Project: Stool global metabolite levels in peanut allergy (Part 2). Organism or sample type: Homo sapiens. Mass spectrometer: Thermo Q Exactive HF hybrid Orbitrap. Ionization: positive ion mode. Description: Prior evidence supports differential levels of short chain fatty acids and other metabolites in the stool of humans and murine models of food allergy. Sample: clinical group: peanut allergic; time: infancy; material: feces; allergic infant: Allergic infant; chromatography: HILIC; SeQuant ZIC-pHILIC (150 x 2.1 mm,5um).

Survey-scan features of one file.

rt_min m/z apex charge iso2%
15.78 107.8839 1.9e5 - -
15.80 131.0645 7.5e5 - -
15.80 206.1509 5.9e5 2 -
15.80 86.3670 2.4e5 - -
15.80 103.8555 2.2e5 - -
15.80 96.2294 2.1e5 - -
15.80 77.9461 1.7e5 - -
15.82 89.1080 3.1e5 - -
15.82 104.1458 2.2e5 - -
15.84 115.0888 2.4e5 - -
15.84 121.7906 1.8e5 - -
15.84 262.2307 1.7e5 - -
15.86 104.1268 1.1e6 - -
15.86 130.7632 5.9e5 - -
15.86 133.1186 4.3e5 - -
15.86 130.7897 4.0e5 - -
15.86 131.4477 3.4e5 - -
15.86 236.1829 1.9e5 - -
15.88 114.1141 8.1e5 - -
15.90 116.0960 1.7e5 - -
15.92 131.1727 6.8e5 - -
15.92 161.1284 5.7e5 - -
15.92 105.1046 3.3e5 - -
15.94 97.9919 2.9e5 - -
15.94 131.1403 2.7e5 - -
15.94 131.4477 2.0e5 - -
15.94 175.1085 1.8e5 - -
15.94 146.0812 1.6e5 - -
15.94 104.3605 1.6e5 - -
15.96 132.0943 1.7e5 - -
15.96 138.0915 1.6e5 - -
16.01 658.2569 3.2e5 1 -
16.01 331.1488 3.0e5 - -
16.01 180.0867 2.4e5 - -
16.01 152.1286 1.8e5 - -
16.01 171.1498 1.5e5 - -
16.03 117.1026 2.8e5 - -
16.03 512.1963 1.7e5 - -
16.03 137.1003 1.4e5 - -
16.05 200.1385 3.5e5 - -
16.05 131.1027 2.9e5 - -
16.05 97.9919 2.2e5 - -
16.10 331.1459 3.2e5 - -
16.10 122.0712 2.1e5 - -
16.10 171.1127 1.6e5 - -
16.12 89.1080 2.1e5 - -
16.12 157.1339 1.6e5 - -
16.14 131.1459 1.0e6 - -
16.14 143.1184 2.8e5 - -
16.14 167.1105 2.1e5 - -
16.14 304.0466 1.7e5 - -
16.14 163.1334 1.6e5 - -
16.16 143.1182 3.2e5 - -
16.16 90.0556 1.4e5 - -
16.20 200.1400 4.5e5 1 -
16.20 157.1341 1.7e5 - -
16.22 90.0919 2.5e5 - -
16.22 86.0971 2.4e5 - -
16.22 147.1132 1.4e5 - -
16.24 309.1641 7.7e5 - -
16.26 131.1462 4.6e5 - -
16.29 309.1662 8.4e5 - -
16.29 122.0715 4.9e5 - -
16.29 188.0899 3.0e5 - -
16.29 97.9920 2.6e5 - -
16.29 234.0780 2.3e5 - -
16.29 171.1134 2.0e5 - -
16.29 213.0994 1.7e5 - -
16.29 163.1335 1.6e5 - -
16.31 144.9825 5.2e5 - -
16.33 232.1646 2.4e5 - -
16.37 104.0713 5.2e5 - -
16.37 176.1480 1.5e5 - -
16.39 266.1162 2.5e5 - -
16.39 234.0759 2.2e5 - -
16.41 122.0716 5.8e5 - -
16.44 152.1286 1.5e5 - -
16.46 188.0902 1.5e5 - -
16.46 116.0711 1.4e5 - -
16.49 137.9846 1.7e5 - -
16.55 97.9920 2.6e5 - -
16.55 131.1458 1.6e5 - -
16.57 104.0713 4.7e5 1 -
16.57 144.0483 1.6e5 - -
16.57 131.0914 1.6e5 - -
16.57 171.1495 1.5e5 - -
16.64 204.1541 4.5e5 - -
16.64 232.1666 3.7e5 - -
16.64 163.1335 1.9e5 - -
16.66 138.1212 2.5e5 - -
16.66 89.1080 2.4e5 - -
16.66 121.0892 2.4e5 - -
16.66 138.0613 1.6e5 - -
16.68 121.0410 2.6e5 - -
16.68 171.1496 1.5e5 - -
16.70 152.1286 1.9e5 - -
16.74 121.0893 3.2e5 - -
16.74 72.0816 2.4e5 - -
16.74 137.9846 1.5e5 - -
16.76 187.1557 5.9e5 - -
